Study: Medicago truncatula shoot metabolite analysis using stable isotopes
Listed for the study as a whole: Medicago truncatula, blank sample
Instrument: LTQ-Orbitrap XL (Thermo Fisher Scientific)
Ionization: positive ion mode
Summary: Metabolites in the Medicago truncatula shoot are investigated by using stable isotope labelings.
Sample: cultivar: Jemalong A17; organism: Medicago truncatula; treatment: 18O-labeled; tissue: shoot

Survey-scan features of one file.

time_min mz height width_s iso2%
18.67 443.226 3.1e6 7 4
18.67 441.222 1.2e6 7 -
18.70 216.087 1.2e6 9 3
18.80 279.170 6.3e6 8 -
18.80 277.166 8.5e5 8 -
18.83 265.155 7.0e5 8 -
19.04 245.186 9.5e5 8 -
19.08 261.145 7.2e5 11 4
19.18 364.124 1.6e6 11 10
19.29 378.153 7.7e5 11 6
19.32 311.185 6.9e5 13 -
19.39 302.124 1.0e6 11 -
19.39 304.128 8.1e5 11 28
19.43 406.208 9.4e5 11 7
19.46 227.128 8.6e5 11 -
19.46 411.163 7.0e5 9 -
19.54 434.202 9.7e5 8 -
19.57 439.195 8.4e5 12 17
19.57 230.102 7.4e5 10 -
19.60 441.153 7.1e5 10 13
19.64 309.097 2.0e6 14 9
19.64 245.186 7.0e5 8 -
19.67 307.093 8.0e5 12 -
19.70 213.162 4.9e6 8 1
19.70 412.257 2.8e6 8 5
19.70 211.158 2.1e6 8 -
19.70 410.252 1.6e6 8 -
19.70 417.212 1.2e6 8 5
19.70 233.177 6.8e5 8 -
19.70 415.208 6.6e5 8 -
19.76 340.160 1.3e6 10 16
19.76 345.116 6.6e5 12 16
19.79 391.210 3.2e6 8 -
19.79 393.214 2.9e6 8 5
19.79 229.157 1.0e6 8 -
19.79 389.206 9.8e5 8 -
20.19 609.134 7.0e5 9 91
20.23 335.134 1.2e6 8 24
20.23 370.171 7.0e5 11 29
20.38 395.192 1.0e6 9 8
20.41 281.160 3.8e6 10 7
20.41 303.142 3.0e6 10 7
20.41 298.186 2.4e6 10 7
20.41 326.218 1.3e6 10 11
20.55 351.157 2.4e6 10 2
20.55 349.153 1.3e6 10 -
20.69 145.122 9.0e5 7 -
20.72 307.175 1.8e6 8 5
20.72 352.233 1.2e6 8 6
20.72 329.157 1.2e6 8 6
20.72 324.202 6.6e5 8 -
20.79 340.160 3.2e6 10 12
20.79 345.116 1.8e6 10 13
20.79 201.557 1.0e6 10 -
20.89 691.299 2.2e6 10 67
20.89 689.295 1.3e6 10 -
20.96 307.175 1.3e6 9 6
20.96 352.233 9.9e5 11 7
20.96 329.157 9.7e5 11 -
20.96 145.122 7.3e5 11 -
21.15 403.208 9.3e5 8 9
21.18 332.153 1.6e6 7 5
21.18 211.158 1.1e6 6 -
21.18 389.195 8.1e5 9 18
21.23 461.216 1.0e6 8 38
21.23 259.090 9.0e5 12 -
21.23 500.204 7.1e5 8 -
21.26 498.257 1.2e7 10 11
21.26 213.162 1.1e7 10 1
21.26 496.253 6.3e6 10 1
21.26 503.213 4.6e6 10 11
21.26 211.158 4.5e6 8 4
21.26 501.208 2.8e6 10 -
21.26 976.477 2.3e6 8 108
21.26 481.231 2.3e6 8 10
21.26 260.092 1.7e6 12 -
21.26 494.249 1.4e6 10 -
21.26 479.227 1.3e6 8 -
21.26 974.473 1.2e6 8 -
21.26 499.203 1.1e6 8 -
21.26 981.433 1.1e6 8 96
21.29 230.103 6.9e5 10 -
21.38 352.161 8.6e5 16 25
21.45 397.185 3.9e6 11 9
21.45 395.180 1.3e6 11 -
21.45 419.167 1.2e6 8 11
21.45 377.170 7.4e5 11 22
21.59 360.129 1.1e6 10 11
21.69 252.087 4.7e6 18 10
21.69 532.232 9.2e5 10 5
21.76 347.168 6.5e5 8 4
21.79 366.201 7.4e5 10 11
21.82 323.149 2.0e6 8 -
21.82 335.172 1.2e6 8 -
21.86 295.093 8.6e5 10 -
21.92 433.102 2.2e6 8 -
21.92 435.106 1.1e6 8 10
22.03 618.286 7.3e5 11 19
22.14 507.258 2.6e6 11 11
22.14 505.254 2.1e6 11 -
22.21 433.102 1.9e6 8 -
22.21 435.106 1.2e6 8 9
22.27 397.196 4.1e6 12 11
22.27 414.222 1.2e6 12 12
22.27 419.178 1.1e6 12 10
22.27 379.185 9.3e5 12 6
22.27 395.192 8.5e5 12 2
22.31 323.149 1.1e6 10 -
22.34 367.160 1.2e6 8 9
22.34 384.187 1.0e6 10 12
22.34 374.145 9.6e5 8 16
22.37 625.129 2.2e6 11 37
22.56 509.273 2.6e6 9 10
22.56 507.269 2.0e6 9 -
22.63 393.176 1.3e6 11 11
22.63 410.203 7.0e5 11 10
22.74 252.087 1.2e6 9 7
22.80 183.186 8.9e5 11 -
22.82 384.187 1.7e7 9 12
22.82 367.160 7.1e6 9 11
22.82 389.142 6.8e6 9 11
22.82 349.150 4.2e6 9 7
22.82 231.050 2.9e6 9 7
22.82 203.057 1.6e6 9 -
22.82 750.340 1.6e6 7 28
22.82 733.313 1.6e6 9 26
22.82 412.218 1.6e6 9 12
22.82 331.139 1.4e6 9 6
22.82 386.134 8.0e5 9 -
22.91 145.122 1.0e6 10 -
22.94 393.176 1.2e7 8 12
22.94 415.158 5.5e6 8 10
22.94 438.234 1.7e6 8 12
22.94 216.065 1.2e6 8 -
22.94 375.165 1.0e6 8 12
22.94 548.227 6.7e5 8 29
22.96 410.202 1.2e7 8 13
22.96 360.184 7.3e5 8 -
22.99 475.195 7.4e5 9 -
23.18 393.176 1.6e7 9 13
23.18 410.202 1.0e7 9 13
23.18 415.158 5.2e6 9 11
23.18 438.234 2.0e6 9 11
23.18 145.122 1.4e6 7 -
23.18 216.065 1.4e6 11 -
23.18 375.165 9.3e5 9 -
23.18 802.371 7.0e5 7 28
23.18 785.345 6.9e5 7 30
23.35 789.190 8.6e5 11 78
23.42 417.164 1.3e6 11 -
23.42 452.202 1.2e6 13 -
23.42 435.175 9.0e5 11 12
23.45 438.222 1.7e6 13 18
23.45 375.215 7.6e5 11 5
23.48 307.154 1.4e6 13 -
23.59 703.310 1.9e6 11 101
23.59 701.306 9.9e5 11 -
23.62 443.178 1.3e6 8 19
23.62 249.061 9.8e5 8 20
23.62 421.196 9.6e5 8 19
23.66 417.165 1.4e6 8 15
23.76 291.098 8.3e6 8 7
23.76 313.080 7.7e5 10 7
23.79 981.217 9.9e5 12 32
24.12 480.258 2.3e6 10 11
24.12 175.148 8.8e5 17 -
24.12 478.254 8.1e5 17 -
24.12 485.213 8.0e5 10 12
24.15 388.160 1.2e6 8 -
24.15 390.165 1.1e6 8 8
24.19 989.499 6.7e5 8 20
24.26 289.165 2.0e6 8 15
24.26 311.147 9.2e5 8 15
24.26 306.191 7.4e5 8 14
24.51 532.231 3.7e6 11 4
24.51 530.227 1.9e6 11 -
24.55 1399.653 1.2e6 13 38
24.55 719.304 1.1e6 13 -
24.55 1397.649 9.6e5 13 -
24.55 718.301 9.1e5 13 -
24.66 488.270 5.5e6 11 15
24.66 471.244 1.2e6 11 13
24.66 493.226 1.1e6 11 15
24.66 177.149 6.6e5 11 -
24.90 461.216 6.0e6 11 12
24.90 459.211 4.5e6 11 -
24.90 483.198 8.3e5 11 11
24.90 457.207 7.6e5 11 -
24.90 481.193 6.6e5 11 -
24.94 1267.610 1.3e6 17 34
24.94 1265.606 9.9e5 11 -
25.05 1399.653 8.6e5 12 34
25.05 719.304 8.1e5 12 -
25.05 1397.649 6.7e5 12 -
25.05 718.301 6.7e5 12 -
25.10 837.200 1.1e6 12 22
25.18 1135.517 1.4e6 9 23
25.18 653.257 1.0e6 9 -
25.18 1267.560 7.9e5 9 24
25.29 653.283 9.6e5 11 -
25.33 463.231 2.1e6 10 11
25.33 1267.610 1.8e6 11 30
25.33 461.227 1.7e6 10 18
25.33 1265.606 1.3e6 11 -
25.40 805.185 5.9e6 10 32
25.40 803.181 3.1e6 12 -
25.40 773.170 2.2e6 10 29
25.40 1135.518 1.4e6 7 20
25.40 771.166 9.6e5 10 -
25.40 801.177 8.3e5 10 -
25.40 502.286 6.9e5 10 14
25.53 1135.568 7.5e5 11 -
25.53 1237.600 7.1e5 11 31
25.57 375.165 1.5e6 9 25
25.57 392.192 1.3e6 9 26
25.57 636.308 1.2e6 9 -
25.57 635.305 9.5e5 9 -
25.57 397.147 8.2e5 9 25
25.61 438.222 7.3e5 9 17
25.68 1122.534 1.0e6 9 -
25.68 519.332 9.4e5 26 4
25.68 973.466 8.5e5 9 -
25.68 572.231 8.0e5 9 -
25.68 1105.508 7.3e5 9 19
25.68 421.138 7.1e5 9 23
25.72 409.207 1.6e6 9 -
25.72 353.144 1.2e6 9 -
25.72 411.211 1.2e6 9 10
25.72 355.149 9.4e5 9 -
25.72 426.234 8.8e5 9 -
25.72 428.238 6.8e5 9 -
25.84 973.515 3.2e6 12 18
25.84 841.473 6.9e5 12 14
25.88 1105.557 6.2e6 14 20
25.88 1103.553 2.9e6 14 -
25.88 1122.584 2.0e6 17 20
25.88 1091.528 1.6e6 12 20
25.88 533.362 1.3e6 14 -
25.88 959.485 1.2e6 12 16
25.88 1101.549 1.1e6 19 -
25.88 827.457 9.5e5 12 11
25.88 972.515 8.4e5 14 -
25.92 572.256 1.6e6 17 -
25.92 1120.580 9.1e5 19 -
25.92 571.254 7.4e5 19 -
26.08 773.170 6.9e5 10 24
26.16 973.515 6.5e6 9 17
26.16 971.511 3.0e6 9 -
26.16 533.362 2.6e6 9 4
26.16 990.542 1.4e6 12 16
26.16 841.473 1.3e6 9 12
26.16 531.358 1.3e6 9 -
26.16 959.486 1.2e6 12 19
26.16 969.507 1.1e6 12 -
26.16 811.463 1.0e6 9 12
26.16 483.348 1.0e6 9 4
26.16 163.133 9.0e5 12 -
26.16 679.420 8.2e5 12 9
26.16 827.457 7.3e5 12 12
26.16 988.538 6.6e5 12 -
26.16 839.469 6.5e5 9 -
26.28 805.185 1.0e6 12 30
26.39 1001.510 2.0e6 10 20
26.39 999.506 1.1e6 10 -
26.39 1018.537 7.6e5 10 19
26.51 478.192 8.3e5 9 34
26.51 461.166 6.9e5 9 34
26.70 502.275 7.5e6 8 13
26.70 507.230 4.4e6 10 12
26.70 485.248 1.8e6 8 10
26.70 500.271 1.5e6 8 -
26.70 505.226 1.1e6 8 -
26.70 249.061 1.0e6 10 11
26.70 262.101 8.2e5 8 -
26.80 1105.544 1.4e6 8 19
26.84 985.539 7.8e5 10 33
26.84 979.526 7.0e5 10 51
26.87 588.287 5.6e6 8 23
26.87 593.242 1.6e6 8 21
26.90 553.158 2.7e6 10 19
26.90 551.154 1.4e6 10 -
27.00 574.271 9.7e5 9 19
27.04 485.248 1.4e6 12 10
27.04 507.230 7.1e5 12 12
27.08 1089.512 1.6e6 10 19
27.08 1221.554 1.6e6 10 21
27.08 1238.581 1.5e6 10 26
27.08 630.254 1.3e6 10 -
27.08 957.470 8.7e5 10 16
27.32 502.275 9.9e5 9 13
27.44 754.385 8.6e5 10 19
27.44 564.233 7.1e5 19 -
27.48 825.428 7.0e5 17 12
27.48 503.337 6.8e5 19 4
27.52 1106.539 1.3e6 17 19
27.52 957.470 8.8e5 17 17
27.56 519.139 1.9e6 9 22
27.56 1089.512 1.5e6 12 18
27.56 1101.538 1.0e6 12 -
27.56 1099.534 8.1e5 12 -
27.56 1118.565 7.6e5 12 35
27.71 471.233 2.2e6 9 14
27.71 488.259 2.0e6 9 13
27.71 493.215 9.7e5 11 14
27.71 381.165 6.7e5 9 12
27.75 1089.548 6.9e5 9 21
27.79 615.313 7.4e5 11 12
27.82 573.316 4.3e6 11 16
27.82 571.312 9.4e5 11 -
27.86 974.496 3.6e6 13 16
27.86 457.332 3.6e6 11 5
27.86 503.337 3.4e6 11 5
27.86 957.470 3.4e6 11 15
27.86 679.370 3.4e6 11 9
27.86 825.428 2.2e6 11 12
27.86 979.452 1.4e6 13 19
27.86 498.212 1.2e6 13 -
27.86 661.359 8.5e5 11 9
27.86 518.726 8.2e5 13 -
27.86 811.412 8.2e5 11 12
28.00 983.523 1.2e6 9 28
28.00 981.519 9.4e5 9 -
28.12 985.465 1.5e6 10 18
28.28 840.385 9.4e5 12 25
28.47 667.301 1.5e6 10 8
28.47 665.296 1.2e6 10 -
28.47 232.078 7.0e5 15 -
28.50 442.229 3.2e7 11 20
28.50 447.184 1.4e7 11 18
28.50 351.129 3.3e6 9 12
28.50 866.424 3.2e6 9 41
28.50 249.061 2.9e6 9 14
28.50 849.398 2.7e6 8 42
28.50 369.140 2.4e6 9 16
28.50 425.203 1.4e6 9 18
28.50 247.045 1.3e6 9 12
28.50 656.274 1.3e6 9 -
28.50 231.050 1.3e6 9 8
28.50 333.119 1.1e6 9 15
28.50 317.124 1.1e6 9 14
28.50 201.040 1.0e6 9 6
28.50 177.149 9.8e5 9 7
28.50 673.256 8.9e5 6 30
28.50 470.260 8.4e5 9 15
28.50 335.134 7.1e5 9 15
28.50 127.039 6.9e5 11 -
28.50 868.371 6.8e5 8 -
28.50 445.178 6.8e5 11 -
28.53 444.176 1.6e6 11 -
28.78 471.233 1.4e6 11 15
28.78 488.259 8.2e5 11 15
29.92 1109.554 7.8e5 14 35
29.96 967.539 1.5e6 12 35
29.96 965.535 9.2e5 14 -
30.00 961.526 2.0e6 12 28
30.00 420.223 8.3e5 11 18
30.04 396.223 8.1e5 11 12
30.99 470.260 4.4e6 11 13
30.99 475.215 1.3e6 11 12
31.31 470.260 1.2e7 11 14
31.31 475.216 3.3e6 11 11
31.31 345.155 8.7e5 11 9
31.31 922.487 8.4e5 7 33
31.55 482.260 1.2e6 12 12
31.55 465.234 7.0e5 12 12
31.82 470.260 1.4e6 14 12
31.97 273.065 1.1e6 12 3
31.97 482.260 7.5e5 11 -
32.16 484.276 1.9e7 12 15
32.16 489.231 5.9e6 12 14
32.16 950.518 2.2e6 9 33
32.16 955.473 9.0e5 9 30
32.25 273.053 7.0e5 12 6
32.78 592.332 3.3e6 11 13
32.78 590.328 1.8e6 11 -
32.78 597.287 1.5e6 11 13
32.78 575.305 1.2e6 11 13
32.78 595.283 8.4e5 11 -
32.78 573.301 6.9e5 11 -
33.01 484.276 1.9e6 12 13
33.24 1051.571 5.5e6 11 43
33.24 1049.567 2.8e6 11 -
33.24 1047.563 7.8e5 11 -
33.32 316.285 3.0e6 8 -
33.32 318.289 1.9e6 8 -
33.50 949.539 9.2e6 14 37
33.50 947.535 4.6e6 14 -
33.50 945.531 1.3e6 14 -
33.50 943.527 1.1e6 12 -
33.50 971.522 7.3e5 14 34
33.54 484.276 1.0e6 12 11
34.01 1051.571 7.7e5 14 42
34.36 1137.572 7.8e5 12 33
34.44 318.301 1.1e6 9 -
34.44 320.305 8.1e5 9 -
34.79 1035.540 1.7e6 12 29
34.79 1033.536 9.3e5 12 -
34.94 947.524 1.5e6 10 35
34.94 945.520 8.3e5 12 -
35.37 199.181 1.9e6 11 3
